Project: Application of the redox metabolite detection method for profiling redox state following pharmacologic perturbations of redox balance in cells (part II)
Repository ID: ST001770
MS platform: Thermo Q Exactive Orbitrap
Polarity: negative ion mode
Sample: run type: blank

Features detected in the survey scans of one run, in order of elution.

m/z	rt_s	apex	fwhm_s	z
92.025	374	2.1e4	15	-
226.109	374	2.0e4	15	-
192.912	374	2.0e4	15	-
401.292	374	1.9e4	7	-
123.045	374	1.9e4	9	-
310.935	374	1.8e4	13	-
652.791	374	1.8e4	13	-
250.152	374	1.7e4	13	-
243.124	374	1.7e4	4	-
322.899	374	1.7e4	24	-
363.091	376	1.8e4	9	-
291.895	377	3.6e4	4	-
163.040	377	3.2e4	28	-
192.103	377	3.0e4	59	-
111.009	377	2.6e4	11	-
156.139	377	2.6e4	22	-
180.989	377	2.5e4	17	-
187.134	377	2.4e4	13	-
299.044	377	2.1e4	9	-
230.936	377	2.1e4	20	-
347.979	377	2.1e4	7	-
153.056	377	2.1e4	9	-
231.176	377	1.9e4	13	-
381.027	377	1.8e4	20	-
311.891	377	1.8e4	9	-
313.079	379	2.7e4	11	-
344.878	379	2.4e4	6	-
398.931	379	2.3e4	28	-
408.855	379	2.2e4	31	-
259.106	379	1.8e4	11	-
326.851	379	1.8e4	4	-
255.124	379	1.7e4	22	-
211.145	381	3.6e4	81	-
189.943	381	3.3e4	28	-
134.973	381	2.6e4	28	-
109.041	381	2.5e4	13	-
244.875	381	2.3e4	11	-
164.035	381	2.0e4	9	-
257.239	381	1.8e4	7	-
134.895	383	3.8e4	24	-
